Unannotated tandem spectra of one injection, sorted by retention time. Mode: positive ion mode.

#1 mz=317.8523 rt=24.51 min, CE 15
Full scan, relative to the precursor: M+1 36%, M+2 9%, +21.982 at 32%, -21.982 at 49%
{141.1178, 0.80}; {150.9628, 0.69}; {178.9101, 0.63}; {188.8741, 0.63}; {198.8600, 0.69}; {214.8277, 0.89}; {227.8748, 0.63}; {232.0809, 0.71}; {254.8711, 0.63}; {258.9354, 0.83}; {275.8298, 0.77}; {283.8163, 1.00}; {286.7637, 0.74}; {304.7692, 0.89}

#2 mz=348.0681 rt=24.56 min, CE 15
{136.0618, 1.00}; {184.0942, 0.13}; {202.8552, 0.22}; {204.8275, 0.13}; {204.8377, 0.11}; {222.1298, 0.18}; {225.0394, 0.15}; {271.8470, 0.20}; {288.8525, 0.16}; {292.8281, 0.14}; {302.8189, 0.12}; {306.8525, 0.14}; {329.8397, 0.20}; {345.1179, 0.26}

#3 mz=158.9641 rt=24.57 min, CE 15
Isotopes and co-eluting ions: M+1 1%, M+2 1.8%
{118.0442, 1.00}; {127.3536, 0.78}

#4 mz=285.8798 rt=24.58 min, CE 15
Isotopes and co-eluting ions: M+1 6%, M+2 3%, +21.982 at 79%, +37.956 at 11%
{156.9034, 0.08}; {172.8616, 0.10}; {192.8720, 0.34}; {196.8460, 0.09}; {204.8338, 0.07}; {209.8726, 1.00}; {210.8827, 0.27}; {212.8728, 0.15}; {227.8812, 0.19}; {227.8893, 0.19}; {245.8938, 0.13}; {250.8995, 0.16}; {250.9094, 0.07}; {268.9120, 0.07}

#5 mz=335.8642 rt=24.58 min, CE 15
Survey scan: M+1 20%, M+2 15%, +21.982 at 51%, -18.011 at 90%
{127.8641, 0.51}; {171.8520, 0.39}; {171.8620, 0.55}; {173.2157, 0.38}; {205.8391, 0.40}; {206.9013, 1.00}; {210.8961, 0.49}; {230.8717, 0.46}; {240.8555, 0.41}; {246.8424, 0.40}; {254.8301, 0.41}; {272.8771, 0.44}; {274.8421, 0.64}; {278.8326, 0.46}

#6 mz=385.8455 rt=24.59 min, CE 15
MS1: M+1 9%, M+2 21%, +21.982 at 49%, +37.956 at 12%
{144.9296, 0.40}; {164.0579, 0.55}; {191.8529, 0.25}; {197.0885, 0.27}; {228.8480, 0.22}; {237.9974, 0.28}; {240.1536, 0.24}; {256.3185, 0.44}; {270.7969, 0.28}; {281.8273, 0.59}; {323.8340, 1.00}; {327.8024, 0.22}; {336.7865, 0.28}; {353.7889, 0.39}

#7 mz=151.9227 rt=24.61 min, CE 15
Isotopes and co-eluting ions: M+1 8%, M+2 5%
{101.0386, 0.52}; {120.4561, 0.85}; {127.2873, 1.00}; {142.8401, 0.58}

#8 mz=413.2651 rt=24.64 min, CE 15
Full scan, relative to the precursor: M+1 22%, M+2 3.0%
{144.9311, 0.38}; {190.9051, 0.45}; {209.8596, 0.52}; {249.8361, 0.38}; {262.8650, 0.45}; {266.8395, 0.37}; {280.8947, 0.43}; {285.8520, 0.37}; {290.0449, 0.50}; {304.8075, 0.50}; {327.8153, 0.42}; {350.8410, 0.56}; {373.8190, 0.48}; {413.2673, 1.00}

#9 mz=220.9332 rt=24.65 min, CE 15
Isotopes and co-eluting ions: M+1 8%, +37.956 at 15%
{129.0655, 0.35}; {130.9000, 0.20}; {132.9039, 0.82}; {133.0694, 0.23}; {133.9133, 1.00}; {134.9119, 0.48}; {138.9169, 0.34}; {150.9142, 0.32}; {151.9173, 0.26}; {151.9257, 0.45}; {174.9404, 0.22}; {178.9103, 0.22}; {190.9308, 0.28}; {205.0891, 0.25}

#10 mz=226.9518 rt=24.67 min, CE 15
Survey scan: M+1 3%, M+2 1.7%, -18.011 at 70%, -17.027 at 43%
{103.1378, 0.23}; {127.1232, 0.25}; {129.0594, 0.22}; {132.8995, 0.38}; {132.9039, 0.50}; {149.9089, 1.00}; {150.9644, 0.30}; {165.8986, 0.21}; {167.0791, 0.30}; {167.9625, 0.22}; {168.9215, 0.28}; {174.9650, 0.21}; {178.8255, 0.28}; {182.0867, 0.25}

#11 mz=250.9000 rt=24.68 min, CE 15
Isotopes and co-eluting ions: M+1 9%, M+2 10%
{110.0715, 0.62}; {136.8848, 0.79}; {150.9115, 0.81}; {151.9203, 0.52}; {167.9202, 0.52}; {178.9079, 1.00}; {178.9248, 0.54}; {182.9110, 0.67}; {184.8908, 0.48}; {186.9141, 0.96}; {188.0393, 0.40}; {193.9053, 0.54}; {194.9091, 0.46}; {237.0531, 0.44}

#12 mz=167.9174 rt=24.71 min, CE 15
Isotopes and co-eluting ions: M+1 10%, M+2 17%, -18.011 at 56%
{132.9043, 1.00}

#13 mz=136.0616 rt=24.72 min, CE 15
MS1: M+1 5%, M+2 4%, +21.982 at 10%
{118.9224, 1.00}

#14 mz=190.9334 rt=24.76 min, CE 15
{104.9189, 0.35}; {104.9569, 0.52}; {107.0500, 0.43}; {124.9673, 0.28}; {131.9083, 0.16}; {132.9003, 0.39}; {132.9046, 0.79}; {132.9758, 0.25}; {133.9044, 0.15}; {135.0423, 0.56}; {150.9146, 1.00}; {152.9056, 0.16}; {168.9242, 0.35}

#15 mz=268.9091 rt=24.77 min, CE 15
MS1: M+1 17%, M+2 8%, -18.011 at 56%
{112.9027, 0.20}; {122.9492, 0.20}; {132.9033, 0.14}; {135.0118, 0.14}; {151.0593, 0.18}; {153.8631, 0.14}; {155.8617, 0.14}; {198.9277, 0.20}; {207.8781, 0.20}; {209.8749, 1.00}; {210.8774, 0.46}; {210.8860, 0.18}; {212.8758, 0.43}; {226.9202, 0.16}

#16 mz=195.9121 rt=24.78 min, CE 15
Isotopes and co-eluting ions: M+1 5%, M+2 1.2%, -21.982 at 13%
{113.9689, 0.24}; {117.0576, 0.32}; {118.9224, 1.00}; {120.9511, 0.39}; {120.9555, 0.83}; {122.9674, 0.26}; {130.8963, 0.29}; {135.0432, 0.23}; {138.9502, 0.82}; {140.9529, 0.26}; {149.9064, 0.45}; {176.9141, 0.32}

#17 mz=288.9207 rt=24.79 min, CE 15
{120.8848, 0.18}; {122.8790, 0.23}; {128.8761, 0.17}; {133.0604, 0.27}; {159.1178, 0.19}; {186.8969, 0.29}; {194.8646, 0.23}; {210.8808, 0.68}; {211.8705, 1.00}; {212.8714, 0.38}; {221.9295, 0.24}; {228.8860, 0.19}; {235.8578, 0.19}; {251.9669, 0.24}

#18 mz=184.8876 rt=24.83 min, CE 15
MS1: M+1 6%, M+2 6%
{103.1244, 0.43}; {120.9557, 0.45}; {122.9585, 0.80}; {140.9642, 0.72}; {140.9697, 1.00}; {149.9065, 0.83}; {151.8999, 0.42}

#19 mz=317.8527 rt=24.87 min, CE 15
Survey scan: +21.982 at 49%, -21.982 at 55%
{132.9067, 0.42}; {172.0781, 0.54}; {179.1063, 1.00}; {180.8938, 0.48}; {187.8200, 0.78}; {199.8342, 0.52}; {218.0915, 0.88}; {231.9044, 0.86}; {251.8490, 0.52}; {261.8754, 0.58}; {272.9266, 0.46}; {273.8308, 0.40}; {284.8780, 0.46}; {301.8243, 0.98}

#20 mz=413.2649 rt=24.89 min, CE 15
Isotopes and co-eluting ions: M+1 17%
{140.0709, 0.33}; {169.8998, 0.40}; {169.9383, 0.44}; {204.8346, 1.00}; {217.9043, 0.33}; {218.9119, 0.56}; {246.1153, 0.46}; {275.9968, 0.39}; {306.7621, 0.36}; {325.8419, 0.36}; {333.8090, 0.36}; {352.7884, 0.37}; {369.8346, 0.33}; {413.2661, 0.57}

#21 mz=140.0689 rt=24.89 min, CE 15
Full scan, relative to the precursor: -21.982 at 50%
{140.0824, 1.00}

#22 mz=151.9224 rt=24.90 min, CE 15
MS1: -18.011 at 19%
{113.9619, 1.00}; {120.9533, 0.54}

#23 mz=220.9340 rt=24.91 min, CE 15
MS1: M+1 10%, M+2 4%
{107.0484, 0.48}; {111.0835, 0.57}; {130.8982, 0.25}; {131.1738, 0.24}; {133.9139, 1.00}; {141.0685, 0.35}; {144.9160, 0.41}; {148.9073, 0.25}; {150.9189, 0.40}; {155.0636, 0.28}; {164.9065, 0.28}; {165.9243, 0.29}; {178.9091, 0.48}; {187.8356, 0.25}

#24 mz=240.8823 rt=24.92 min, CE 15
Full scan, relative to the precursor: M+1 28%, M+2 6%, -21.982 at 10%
{130.9265, 0.46}; {133.9153, 0.34}; {140.8722, 0.37}; {151.9225, 0.56}; {162.9230, 1.00}; {192.8691, 0.51}; {209.8703, 0.41}; {220.8093, 0.34}

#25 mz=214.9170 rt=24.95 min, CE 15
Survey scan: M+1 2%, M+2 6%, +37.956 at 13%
{127.9001, 0.36}; {129.9721, 0.67}; {133.9136, 0.33}; {134.0532, 0.45}; {136.0651, 0.84}; {140.9179, 0.39}; {151.9174, 0.38}; {167.8320, 1.00}; {182.8786, 0.38}; {192.1304, 0.38}; {199.0248, 0.24}; {200.9239, 0.38}

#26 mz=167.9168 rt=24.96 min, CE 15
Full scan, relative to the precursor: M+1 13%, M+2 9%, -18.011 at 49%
{112.9562, 1.00}; {116.9311, 0.46}; {122.9677, 0.43}; {129.9384, 0.57}; {132.9048, 0.60}; {144.9079, 0.43}

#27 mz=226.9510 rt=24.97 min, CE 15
{104.9592, 0.21}; {132.9050, 1.00}; {141.9446, 0.28}; {149.9071, 0.22}; {150.9079, 0.25}; {151.9229, 0.22}; {156.8946, 0.71}; {160.9147, 0.25}; {163.9312, 0.28}; {172.9218, 0.22}; {173.9089, 0.29}; {178.9077, 0.27}; {185.8870, 0.92}; {185.9265, 0.24}

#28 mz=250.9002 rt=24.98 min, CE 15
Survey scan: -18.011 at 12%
{125.0690, 0.45}; {132.9040, 0.54}; {134.9205, 0.84}; {150.9127, 0.96}; {151.9093, 0.35}; {151.9192, 0.47}; {151.9253, 0.39}; {155.0854, 0.38}; {166.9023, 0.38}; {173.9118, 0.41}; {181.9369, 0.32}; {195.8788, 0.41}; {212.8199, 0.34}; {218.8990, 1.00}

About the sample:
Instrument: Waters SYNAPT G2-S
